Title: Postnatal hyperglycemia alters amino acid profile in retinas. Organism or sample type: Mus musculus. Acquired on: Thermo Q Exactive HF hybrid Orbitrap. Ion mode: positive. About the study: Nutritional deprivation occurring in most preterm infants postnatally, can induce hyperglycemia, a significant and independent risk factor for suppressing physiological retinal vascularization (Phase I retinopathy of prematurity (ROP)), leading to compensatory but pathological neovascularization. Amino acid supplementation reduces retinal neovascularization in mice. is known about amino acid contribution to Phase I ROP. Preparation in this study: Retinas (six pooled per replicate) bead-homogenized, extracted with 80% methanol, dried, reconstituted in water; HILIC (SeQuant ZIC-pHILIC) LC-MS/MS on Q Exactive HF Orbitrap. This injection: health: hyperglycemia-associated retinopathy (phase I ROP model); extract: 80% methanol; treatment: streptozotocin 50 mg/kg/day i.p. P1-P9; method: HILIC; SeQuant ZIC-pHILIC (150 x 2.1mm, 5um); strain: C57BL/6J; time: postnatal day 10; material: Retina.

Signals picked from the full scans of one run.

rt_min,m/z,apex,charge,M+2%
12.56,241.9853,8.5e4,-,-
12.56,292.0821,5.7e4,-,-
12.56,158.1287,4.2e4,-,-
12.59,185.9902,1.9e5,-,-
12.59,327.0089,1.1e5,-,-
12.59,257.1527,6.8e4,-,-
12.59,364.9940,6.1e4,-,-
12.59,304.1000,5.9e4,-,-
12.59,187.0712,4.9e4,-,-
12.59,98.0607,4.7e4,-,-
12.59,146.1653,4.6e4,-,-
12.59,148.0716,4.5e4,-,-
12.61,270.1003,4.0e5,-,-
12.61,205.0347,1.8e5,-,-
12.61,184.1169,9.6e4,-,-
12.61,273.1190,6.9e4,-,-
12.61,309.1376,5.3e4,-,-
12.61,468.0285,4.1e4,-,-
12.63,277.1391,4.6e5,1,-
12.63,446.0465,2.0e5,-,-
12.63,343.0121,1.7e5,-,-
12.63,587.0664,7.3e4,-,-
12.63,347.1669,5.9e4,-,-
12.63,120.9664,4.4e4,-,-
12.66,466.0209,1.0e5,-,-
12.66,505.2366,7.3e4,1,-
12.66,382.0676,6.6e4,-,-
12.66,523.0875,3.9e4,-,-
12.68,106.0867,3.1e5,-,-
12.68,172.0716,2.9e5,1,-
12.68,325.0922,2.6e5,1,-
12.68,565.0841,2.4e5,1,-
12.68,184.1184,1.7e5,-,-
12.68,292.1136,1.2e5,1,-
12.68,706.1031,7.5e4,-,-
12.70,353.1139,3.4e5,1,6
12.70,176.0795,3.9e4,-,-
12.72,220.0035,3.8e5,-,-
12.72,282.1180,3.0e5,1,-
12.72,184.0270,1.3e5,-,-
12.72,663.0614,7.5e4,-,-
12.72,291.1118,6.3e4,-,-
12.72,522.0418,6.3e4,-,-
12.72,804.0793,4.5e4,-,-
12.72,278.0933,4.0e4,-,-
12.74,271.1047,6.7e4,-,-
12.74,212.0385,6.1e4,-,-
12.77,143.0235,7.7e4,-,-
12.77,233.1064,4.2e4,-,-
12.79,142.0568,3.1e5,-,-
12.79,372.0454,7.9e4,-,-
12.79,381.0222,7.4e4,-,-
12.79,212.1507,6.3e4,-,-
12.79,465.0783,5.7e4,-,-
12.79,248.0527,5.4e4,-,-
12.79,422.9785,5.3e4,-,-
12.79,545.9875,4.6e4,-,-
12.79,261.1190,4.5e4,-,-
12.79,449.8796,4.0e4,3,-
12.81,221.0766,2.4e5,1,-
12.81,338.0761,2.2e5,-,-
12.81,97.0290,1.3e5,-,-
12.81,299.9697,8.7e4,-,-
12.81,230.0956,7.5e4,-,-
12.81,337.9798,6.0e4,-,-
12.81,192.0499,4.7e4,-,-
12.81,478.9994,4.6e4,-,-
12.81,213.0156,4.1e4,-,-
12.81,223.0923,4.0e4,-,-
12.83,142.0576,1.9e5,-,-
12.83,112.0510,1.9e5,-,-
12.83,141.9965,1.8e5,-,-
12.83,240.0029,1.1e5,-,-
12.83,143.1178,8.2e4,-,-
12.83,210.0760,5.7e4,-,-
12.83,163.0614,4.5e4,-,-
12.88,502.9449,4.7e4,-,-
12.90,241.0308,9.8e4,-,-
12.90,402.0559,5.5e4,-,-
12.90,145.0193,4.4e4,-,-
12.92,98.9847,2.1e5,-,-
12.92,243.0263,1.7e5,1,-
12.92,116.0111,1.5e5,-,-
12.92,278.0633,8.5e4,-,-
12.92,459.9027,7.5e4,-,-
12.92,248.0875,7.4e4,-,-
12.92,379.9362,6.6e4,-,-
12.92,196.9609,4.4e4,-,-
12.95,270.0639,3.4e5,1,4
12.95,114.0917,2.1e5,-,-
12.95,140.0109,7.8e4,-,-
12.95,145.9855,5.4e4,-,-
12.95,88.1128,4.5e4,-,-
12.97,109.0289,4.8e4,-,-
12.97,416.8604,4.3e4,-,-
12.99,334.1177,7.6e4,-,-
12.99,122.0637,6.6e4,-,-
13.01,335.0735,2.9e5,1,-
13.01,336.8938,7.3e4,-,-
13.01,304.0790,4.4e4,-,-
